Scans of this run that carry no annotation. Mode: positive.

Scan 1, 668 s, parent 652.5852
MAJOR [25-100%]:
634.5714,652.5772
MINOR [0-25%]:
95.0847,261.2225,278.2459,279.2289,338.3452,356.3533,616.5352,634.5354

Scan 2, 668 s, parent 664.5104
MAJOR [25-100%]:
664.5031
MINOR [0-25%]:
136.0610,137.0620,382.3792,494.7272,495.2740,496.2686,552.3336,646.6271,646.6467

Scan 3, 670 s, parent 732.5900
MAJOR [25-100%]:
384.3259,401.3552,665.5945,669.6187,683.6066,687.6351,701.6072,732.5840
MINOR [0-25%]:
387.3429,577.5172

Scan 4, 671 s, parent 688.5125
MAJOR [25-100%]:
164.0909,343.0132,387.3343,389.3508,404.3663,430.0827,431.0866,653.5891,670.6217,671.6309

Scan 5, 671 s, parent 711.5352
MAJOR [25-100%]:
711.5333
MINOR [0-25%]:
382.3988,648.6347,648.6604,665.6434,666.6566,666.6975,690.5660,693.6074,693.6602

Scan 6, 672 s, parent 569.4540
MAJOR [25-100%]:
264.2652,265.2634,551.4889,551.5364
MINOR [0-25%]:
111.1175,181.0806,278.2692,278.2845,279.2750,279.2993

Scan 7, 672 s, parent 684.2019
MAJOR [25-100%]:
341.0184,355.0694,429.0891,684.2017
MINOR [0-25%]:
147.0656,207.0315,221.0847,267.0002,281.0507,400.9872

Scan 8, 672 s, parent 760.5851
MAJOR [25-100%]:
384.3264,401.3521,665.5954,701.6166
MINOR [0-25%]:
184.0742,355.2960,683.6105,697.6499,760.5835

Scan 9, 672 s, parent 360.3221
MAJOR [25-100%]:
94.0644,276.2244,318.2730
MINOR [0-25%]:
77.0379,80.0496,105.0304,127.0401,276.2390,360.3257

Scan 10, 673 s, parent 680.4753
MAJOR [25-100%]:
495.2700,551.3242,607.3908,645.6144,662.6174,663.4307,663.4580
MINOR [0-25%]:
381.3958,439.2042,495.2419

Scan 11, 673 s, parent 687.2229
MAJOR [25-100%]:
341.0175,342.0178,343.0162,344.0182,387.3423,430.0931,431.0926,432.0878,669.6187,670.6390

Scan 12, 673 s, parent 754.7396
MAJOR [25-100%]:
645.6123,681.6403,687.6230,687.6455,719.6119
MINOR [0-25%]:
70.0658,381.3999,427.3749,645.6526,673.6926

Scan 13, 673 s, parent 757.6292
MAJOR [25-100%]:
559.5312,739.5875
MINOR [0-25%]:
259.2389,276.2655,277.2598,277.2705,397.3488,561.5354,577.5384,757.6270

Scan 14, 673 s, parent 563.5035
MAJOR [25-100%]:
276.2307,318.2737,318.2843,342.3155,360.3234,546.2473
MINOR [0-25%]:
94.0685,173.0786,282.2806,546.2743

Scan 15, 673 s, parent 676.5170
MAJOR [25-100%]:
676.5103
MINOR [0-25%]:
136.0621,360.3203,384.3307,403.3666,433.3259,641.5784,641.6017,659.5451

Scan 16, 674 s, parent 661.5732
MAJOR [25-100%]:
661.5669
MINOR [0-25%]:
136.0616,229.2154,323.2513,340.2991

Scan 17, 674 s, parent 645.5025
MAJOR [25-100%]:
585.4576,645.4954
MINOR [0-25%]:
100.1168,242.2199,364.3671,381.3867,560.4741,585.4303,609.5763,628.4662

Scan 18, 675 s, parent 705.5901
MAJOR [25-100%]:
386.3324,386.3509,387.3434,388.3568,403.3487,404.3568,564.5121,669.6101,670.6152,670.6429

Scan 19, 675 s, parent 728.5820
MAJOR [25-100%]:
384.3250,401.3435,647.6238,665.5956,683.6555,705.6534
MINOR [0-25%]:
386.3436,669.6017,669.6325,683.6211

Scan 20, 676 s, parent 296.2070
MAJOR [25-100%]:
45.0369,73.0300,89.0601,251.1827
MINOR [0-25%]:
101.0960,102.1256,133.0847,145.1220,195.1241,251.1943

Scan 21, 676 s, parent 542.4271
MAJOR [25-100%]:
101.0613,133.0850,177.1087,287.2611,507.4741,524.5169,524.5374,525.3986,525.4213,542.4348

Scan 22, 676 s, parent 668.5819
MAJOR [25-100%]:
650.5510,650.5797,668.5875
MINOR [0-25%]:
294.2430,384.3245,385.3404,387.3390,403.3775,633.5311,650.6295

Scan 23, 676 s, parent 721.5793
MAJOR [25-100%]:
668.6163,707.5988,721.5872
MINOR [0-25%]:
385.3340,387.3318,401.3602,402.3473,666.5994,667.5889,704.6243

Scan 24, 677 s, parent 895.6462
MAJOR [25-100%]:
195.0343,701.6067,895.6360
MINOR [0-25%]:
116.9668,401.3546,665.5677,665.6122,683.5841,683.6143,701.6288

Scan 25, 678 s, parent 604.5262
MAJOR [25-100%]:
177.1247,207.1005,263.1622,604.5198
MINOR [0-25%]:
87.0439,121.0641,219.1350,475.2119,475.2494,531.2842

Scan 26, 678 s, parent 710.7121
MAJOR [25-100%]:
647.6438,665.6348,665.6554
MINOR [0-25%]:
364.3570,381.3802,382.3997,383.3939,383.4141,647.6165,674.6747

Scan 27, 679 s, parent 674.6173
MAJOR [25-100%]:
358.3130,639.5810
MINOR [0-25%]:
375.3336,384.3358,401.3349,401.3556,639.4987,657.5826,657.6011,674.6094

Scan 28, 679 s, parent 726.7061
MAJOR [25-100%]:
381.3900,645.6292,681.6509
MINOR [0-25%]:
100.1131,364.3586,663.6317,663.6755,667.6581,679.5610

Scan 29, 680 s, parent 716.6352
MAJOR [25-100%]:
384.3271,401.3489,554.5422,639.5804,657.5823,667.5911,680.6091,681.5927,699.5954,716.6443

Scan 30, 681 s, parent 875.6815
MAJOR [25-100%]:
645.6127,645.6345,663.6396,681.6341,875.6792
MINOR [0-25%]:
150.0741,195.0354,676.5145,678.5991,858.6620

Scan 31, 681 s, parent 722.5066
MAJOR [25-100%]:
423.2992,423.3208,495.2606,575.5036,645.6278,663.4397,663.6219,669.5984,687.6229,722.5009

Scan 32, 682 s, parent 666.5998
MAJOR [25-100%]:
648.6412
MINOR [0-25%]:
100.1119,365.3703,381.3840,382.3861,383.3899,383.4087,384.3211,384.4037,648.5826

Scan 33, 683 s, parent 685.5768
MAJOR [25-100%]:
384.3263,386.3407,667.6098
MINOR [0-25%]:
105.0702,355.2960,401.3509,403.3667

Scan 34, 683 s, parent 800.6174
MAJOR [25-100%]:
339.2884,384.3281,401.3512,603.5391,665.5925,701.6148,800.6196
MINOR [0-25%]:
184.0737,386.3403,683.6122

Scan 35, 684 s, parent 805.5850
MAJOR [25-100%]:
792.5833,792.6194
MINOR [0-25%]:
402.3612,523.3223

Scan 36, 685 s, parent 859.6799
MAJOR [25-100%]:
195.0348,647.6351,647.6735,665.6332,665.6626
MINOR [0-25%]:
158.1509,679.5727,697.6002,697.6265,796.6045

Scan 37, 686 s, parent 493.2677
MAJOR [25-100%]:
106.0728,107.0494,133.0662,134.0654,145.0647,146.0679,163.0746,164.0787,326.1434
MINOR [0-25%]:
91.0533

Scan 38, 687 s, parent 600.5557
MAJOR [25-100%]:
582.5433,600.5503
MINOR [0-25%]:
264.2679,265.2538,282.2818,300.2932,318.3006,439.3702,564.5128,564.5423

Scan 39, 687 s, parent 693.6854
MAJOR [25-100%]:
381.3912,675.6681,675.6872,693.6933
MINOR [0-25%]:
100.1148,150.0764,353.2925,413.1922

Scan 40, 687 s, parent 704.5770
MAJOR [25-100%]:
385.3310,386.3388,387.3407,402.3577,403.3603,668.5988,668.6450,669.6074,687.6340
MINOR [0-25%]:
666.5943

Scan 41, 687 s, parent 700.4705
MAJOR [25-100%]:
384.3264,401.3516,615.4944,665.5948
MINOR [0-25%]:
537.4866,664.5923,665.5397,682.6467,683.5795,683.6095

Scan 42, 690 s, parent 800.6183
MAJOR [25-100%]:
184.0725,339.2890,401.3493,603.5344,665.5961,701.6135,800.6273
MINOR [0-25%]:
384.3346,621.5186,683.6107

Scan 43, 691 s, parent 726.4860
MAJOR [25-100%]:
381.3834,645.6267,663.6399,681.6479
MINOR [0-25%]:
364.3557,641.5099,649.6467,667.6635

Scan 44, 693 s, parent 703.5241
MAJOR [25-100%]:
385.3296,386.3376,387.3445,667.6032,668.6173,686.6277
MINOR [0-25%]:
384.3278,402.3543,403.3588,685.6144

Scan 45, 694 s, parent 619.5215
MAJOR [25-100%]:
332.2948,374.3440,416.3878,619.5142
MINOR [0-25%]:
297.1971,339.2498,381.2908,416.3594,522.5276,602.3150

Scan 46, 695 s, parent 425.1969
MAJOR [25-100%]:
425.1981
MINOR [0-25%]:
57.0720,59.0519,71.0869,81.0714,85.1031,99.0801,109.0667,155.0688

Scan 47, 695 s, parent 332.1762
MAJOR [25-100%]:
91.0565,105.0693,106.0779,107.0519,108.0494,116.0561,133.0585,183.0749,240.2695
MINOR [0-25%]:
134.0630

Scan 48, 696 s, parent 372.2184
MAJOR [25-100%]:
60.0829,73.0500,327.2013,356.0653
MINOR [0-25%]:
46.0692,73.0300,89.0610,133.0917,145.0679,267.9977

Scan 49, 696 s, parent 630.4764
MAJOR [25-100%]:
287.2620,327.2848,613.4382,613.4615,630.4686
MINOR [0-25%]:
83.0853,181.0823,612.5753,613.5668,613.6157

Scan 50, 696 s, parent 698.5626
MAJOR [25-100%]:
416.3863,619.5194,662.5920,680.6339
MINOR [0-25%]:
374.3451,425.3326,621.6136,644.6139,662.6186,698.5676

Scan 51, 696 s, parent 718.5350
MAJOR [25-100%]:
384.3253,401.3524,665.5947,701.6166
MINOR [0-25%]:
355.2997,683.6066

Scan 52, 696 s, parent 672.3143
MAJOR [25-100%]:
672.3151
MINOR [0-25%]:
107.0507,133.0655,145.0634,147.0797,163.0670,181.0834,389.3570,557.2517,654.6073

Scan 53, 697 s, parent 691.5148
MAJOR [25-100%]:
151.0619,691.5144

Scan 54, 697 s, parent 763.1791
MAJOR [25-100%]:
151.0632,506.1058,668.6331,703.6095,704.6282,763.1685,763.1885
MINOR [0-25%]:
284.0465,434.0815,507.1045

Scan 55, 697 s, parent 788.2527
MAJOR [25-100%]:
327.2865,591.5373,701.6295,703.6193,788.2409
MINOR [0-25%]:
339.2838,341.3015,401.3589,665.5935,703.6657

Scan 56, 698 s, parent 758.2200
MAJOR [25-100%]:
281.0514,341.0181,503.1057,758.2180
MINOR [0-25%]:
147.0654,221.0844,326.9669,355.0708,415.0351,429.0895

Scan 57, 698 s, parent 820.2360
MAJOR [25-100%]:
80.0508
MINOR [0-25%]:
107.0529,120.1090,136.1203,667.6305

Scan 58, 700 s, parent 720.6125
MAJOR [25-100%]:
667.6036,703.6215,720.6098
MINOR [0-25%]:
384.3240,385.3300,386.3314,402.3542,403.3625,666.6033,685.6135

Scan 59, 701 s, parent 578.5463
MAJOR [25-100%]:
290.2865,304.3015,322.3076,340.3164,560.5403,578.5417
MINOR [0-25%]:
79.0540,256.2615,308.2968,542.5394

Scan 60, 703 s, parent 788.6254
MAJOR [25-100%]:
591.5319,693.6321,703.6204,788.6205
MINOR [0-25%]:
327.2910,339.2982,591.5654,703.6428,720.6091,729.6385

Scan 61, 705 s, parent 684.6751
MAJOR [25-100%]:
384.3222,386.3402,667.6101
MINOR [0-25%]:
385.3298,401.3524,403.3612,430.0907,648.6392,666.5919,666.6301

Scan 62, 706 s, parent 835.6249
MAJOR [25-100%]:
195.0369
MINOR [0-25%]:
116.9663,134.9821,715.5542,723.6047

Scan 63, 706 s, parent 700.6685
MAJOR [25-100%]:
358.3101,384.3281,386.3402,401.3508,641.5898,665.5934,700.6589
MINOR [0-25%]:
105.0704,375.3376,683.6107

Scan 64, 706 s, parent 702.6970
MAJOR [25-100%]:
384.3259,385.3294,386.3418,401.3534,666.5989,667.6116
MINOR [0-25%]:
402.3559,403.3681,684.6088,685.6205

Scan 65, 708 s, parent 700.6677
MAJOR [25-100%]:
358.3087,384.3257,386.3398,401.3502,641.5928,665.5970,700.6621
MINOR [0-25%]:
375.3300,403.3661,683.6082

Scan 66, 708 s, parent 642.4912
MAJOR [25-100%]:
105.0713,276.2305,309.2349,311.2601,358.3026,359.3138,360.3296,375.3363,387.3272,387.3522

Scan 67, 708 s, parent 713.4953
MAJOR [25-100%]:
384.3267,414.3730,466.4563,484.4703,668.6152,695.6478
MINOR [0-25%]:
385.3314,386.3391,668.6446,680.5861

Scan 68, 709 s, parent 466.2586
MAJOR [25-100%]:
74.0960,80.0511,111.0417,136.0717,239.1445,331.2145,365.1277
MINOR [0-25%]:
114.1327,135.0775,181.0799

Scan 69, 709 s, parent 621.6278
MAJOR [25-100%]:
355.3639,383.3940,621.6246
MINOR [0-25%]:
100.1117,117.1384,338.3498,366.3687

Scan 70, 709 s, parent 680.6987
MAJOR [25-100%]:
381.3887,621.6284,645.6129,645.6383
MINOR [0-25%]:
100.1136,364.3546,383.3992,645.5959,662.5980,663.4532

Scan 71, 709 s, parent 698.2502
MAJOR [25-100%]:
147.0638,221.0878,281.0515,369.1130,381.3905,680.5683,680.6127,680.6454
MINOR [0-25%]:
645.6201,698.2458

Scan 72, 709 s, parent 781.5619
MAJOR [25-100%]:
646.6413,682.6717,723.5973
MINOR [0-25%]:
195.0400,511.3264,592.5497,645.6093,646.6115,723.6591

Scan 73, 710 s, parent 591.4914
MAJOR [25-100%]:
173.0864,310.3051,339.2363,374.1882,388.3608,574.2864,574.3146
MINOR [0-25%]:
309.3325,310.3154

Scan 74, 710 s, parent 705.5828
MAJOR [25-100%]:
164.0940
MINOR [0-25%]:
165.0980,386.3422,387.3371,388.3385,405.3687,669.6005,670.6110,670.6316,688.6280

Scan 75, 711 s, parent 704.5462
MAJOR [25-100%]:
704.5485
MINOR [0-25%]:
164.0935,385.3322,386.3374,387.3410,402.3554,403.3600,668.6118,669.6160,687.6324

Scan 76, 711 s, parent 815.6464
MAJOR [25-100%]:
195.0358,621.6208,654.6043,815.6422
MINOR [0-25%]:
114.1281,355.3518,635.6002,636.5912,653.5856,752.6990

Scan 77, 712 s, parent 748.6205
MAJOR [25-100%]:
667.6005,703.6262
MINOR [0-25%]:
184.0744,385.3318,386.3343,402.3580,403.3615,666.6049,685.6202,748.6274

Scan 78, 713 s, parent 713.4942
MAJOR [25-100%]:
384.3244,414.3757,431.3933,466.4428,466.4611,484.4697,668.6144,695.6331
MINOR [0-25%]:
386.3442,402.3506

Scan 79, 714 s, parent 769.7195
MAJOR [25-100%]:
384.3282,470.4334,487.4580,751.7033
MINOR [0-25%]:
102.1277,401.3479,401.3593,665.6073,670.5959,701.6252

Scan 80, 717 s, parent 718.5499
MAJOR [25-100%]:
384.3252,401.3516,665.5963,701.6158
MINOR [0-25%]:
355.2994,683.6086

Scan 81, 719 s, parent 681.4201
MAJOR [25-100%]:
381.3845,645.6279,663.6373
MINOR [0-25%]:
100.1130,364.3571,681.4193

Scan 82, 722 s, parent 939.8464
MAJOR [25-100%]:
639.5804,939.8361
MINOR [0-25%]:
358.3105,375.3384,384.3267,401.3521,921.8281

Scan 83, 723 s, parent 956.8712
MAJOR [25-100%]:
639.5763,939.8370
MINOR [0-25%]:
358.3085,375.3346,384.3239,401.3492,921.8325

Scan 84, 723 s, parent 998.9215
MAJOR [25-100%]:
639.5817,939.8428,939.8776,961.8020,998.9339
MINOR [0-25%]:
358.3100,384.3209,665.5842,921.8271,981.8515

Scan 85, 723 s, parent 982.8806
MAJOR [25-100%]:
665.5880,965.8663
MINOR [0-25%]:
384.3254,401.3429,401.3672,667.6100,947.8341,947.8635,965.7980,982.8782

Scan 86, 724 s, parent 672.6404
MAJOR [25-100%]:
256.2514,386.3360,386.3512,655.5982
MINOR [0-25%]:
320.3463,372.3326,403.3711,403.3924,655.6266,655.6680

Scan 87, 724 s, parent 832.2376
MAJOR [25-100%]:
355.0699,832.2402
MINOR [0-25%]:
207.0340,221.0845,267.0010,281.0509,341.0167,415.0370,429.0862,503.1082

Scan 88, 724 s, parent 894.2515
MAJOR [25-100%]:
80.0520,281.0494,341.0193,599.4821,724.5844
MINOR [0-25%]:
207.0370,266.9839,267.0012,355.0741,355.0941

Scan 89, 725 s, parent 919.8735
MAJOR [25-100%]:
619.6087,919.8804
MINOR [0-25%]:
381.3816,619.6621,901.8771

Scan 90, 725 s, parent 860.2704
MAJOR [25-100%]:
648.6482,666.6571,860.2775
MINOR [0-25%]:
46.0679,195.0369,647.6408,701.6342,707.5956,724.5837,724.6074

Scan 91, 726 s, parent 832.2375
MAJOR [25-100%]:
355.0702,832.2399
MINOR [0-25%]:
221.0847,266.9997,281.0502,341.0177,415.0381,429.0898,503.1079,577.1227

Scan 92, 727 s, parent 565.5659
MAJOR [25-100%]:
281.2954,282.2789,309.3261,310.3111,327.3341
MINOR [0-25%]:
195.0392,299.3023,498.1967

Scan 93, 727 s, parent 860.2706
MAJOR [25-100%]:
648.6481,666.6448,724.6094,860.2751
MINOR [0-25%]:
195.0392,283.0169,647.5989,665.6445,665.6720,724.5750

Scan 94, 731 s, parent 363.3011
MAJOR [25-100%]:
146.0945,186.1272
MINOR [0-25%]:
130.0636,131.0730,144.0789,155.0699,170.0950,171.1040,173.0865,346.1503

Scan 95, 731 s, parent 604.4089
MAJOR [25-100%]:
177.1270,207.1008,263.1636,475.2249
MINOR [0-25%]:
87.0439,121.0654,163.0823,219.1417,475.2526,531.2836

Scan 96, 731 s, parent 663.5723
MAJOR [25-100%]:
381.3847,495.2637,645.6230,663.5815
MINOR [0-25%]:
364.3432,383.1308,439.2114,551.3401,607.3933,645.6498

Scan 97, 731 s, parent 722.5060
MAJOR [25-100%]:
663.4501,705.4752,722.5015
MINOR [0-25%]:
102.1332,291.2357,381.3916,495.2829,593.5602,645.6293,663.5684

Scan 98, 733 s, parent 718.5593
MAJOR [25-100%]:
384.3269,401.3531,665.5967,701.6190
MINOR [0-25%]:
355.2994,683.6060,718.5612

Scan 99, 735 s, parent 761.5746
MAJOR [25-100%]:
666.6011,702.6187
MINOR [0-25%]:
384.3275,385.3292,401.3520,402.3518,665.5970,676.5834,684.6084,701.6137

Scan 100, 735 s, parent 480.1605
MAJOR [25-100%]:
395.1815
MINOR [0-25%]:
133.0610,147.0817,207.0309,213.0995,281.0521,339.2475,355.0749,371.1011,381.2810

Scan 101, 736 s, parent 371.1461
MAJOR [25-100%]:
267.0007,371.1478
MINOR [0-25%]:
73.0488,101.0582,116.9701,129.0561,195.0346,250.9695,281.0533,355.0764

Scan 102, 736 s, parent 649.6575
MAJOR [25-100%]:
383.4094,649.6540
MINOR [0-25%]:
366.3560

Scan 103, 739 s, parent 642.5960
MAJOR [25-100%]:
624.5637,624.5947,642.5871
MINOR [0-25%]:
268.2571,276.2262,360.3306,386.3339,563.4623,606.5815,624.6205

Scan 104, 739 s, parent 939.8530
MAJOR [25-100%]:
384.3256,401.3540,639.5831,665.5980
MINOR [0-25%]:
145.0997,358.3202,665.5646,921.8173

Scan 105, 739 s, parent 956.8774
MAJOR [25-100%]:
384.3235,401.3561,665.5911,939.8304,939.8677
MINOR [0-25%]:
639.5540,639.5970,665.6583,683.6295,921.8419

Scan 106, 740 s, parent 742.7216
MAJOR [25-100%]:
74.0979,384.3211,386.3417,647.6244,647.6524,665.5897,665.6208,665.6568,683.6151,683.6697

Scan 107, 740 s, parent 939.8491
MAJOR [25-100%]:
384.3218,665.5943,939.8505
MINOR [0-25%]:
382.3811,401.3450,683.5801,683.6175,921.8112,921.8471

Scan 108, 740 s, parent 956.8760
MAJOR [25-100%]:
384.3267,665.5959,939.8421
MINOR [0-25%]:
384.3436,401.3509,639.5812,683.6165,921.8347,921.8748,939.7903

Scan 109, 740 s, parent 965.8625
MAJOR [25-100%]:
665.5931,965.8694
MINOR [0-25%]:
384.3174,401.3480,645.6228,646.6222,647.6301,947.8597,961.7760,961.8286

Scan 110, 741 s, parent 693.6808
MAJOR [25-100%]:
381.3812,675.6437,675.6876
MINOR [0-25%]:
100.1156,411.4291

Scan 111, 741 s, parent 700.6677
MAJOR [25-100%]:
384.3266,401.3515,665.5995
MINOR [0-25%]:
386.3422,641.5897,664.5806,669.6269,682.6098,683.6069,700.6636

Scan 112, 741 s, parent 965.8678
MAJOR [25-100%]:
401.3526,665.5983,965.8701
MINOR [0-25%]:
384.3217,646.6453,647.6136,647.6442,665.6461,947.8478,947.8915

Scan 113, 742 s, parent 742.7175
MAJOR [25-100%]:
74.0977,386.3461,742.7100
MINOR [0-25%]:
384.3311,403.3680,647.6333,665.5972,665.6408,669.6243,683.6580

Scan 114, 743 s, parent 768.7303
MAJOR [25-100%]:
386.3405,403.3704,669.6287,768.7263
MINOR [0-25%]:
83.0863,100.1128,495.4572,670.6288,673.6520,681.6381

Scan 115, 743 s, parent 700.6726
MAJOR [25-100%]:
384.3277,386.3423,401.3567,665.5956
MINOR [0-25%]:
105.0707,403.3754,665.5497,669.6246,683.5874,683.6120

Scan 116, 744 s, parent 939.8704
MAJOR [25-100%]:
401.3510,665.5927
MINOR [0-25%]:
358.3027,384.3283,401.3740,639.5610,665.5507,683.6064,921.8056,921.8372

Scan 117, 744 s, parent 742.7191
MAJOR [25-100%]:
74.0981,386.3422,742.7188
MINOR [0-25%]:
105.0692,647.6301,665.6129,669.6367,683.6144,683.6494,683.6685

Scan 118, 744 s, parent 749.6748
MAJOR [25-100%]:
386.3512,387.3451,404.3723,668.6031,670.6273,670.6665,704.6190,749.6784
MINOR [0-25%]:
385.3391,669.6174

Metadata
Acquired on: TripleTOF 5600
Run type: pooled QC
Method: positive mode, TripleTOF 5600
Title: Nitrogen deposition soil samples
Keywords: untargeted soil metabolomics
Repository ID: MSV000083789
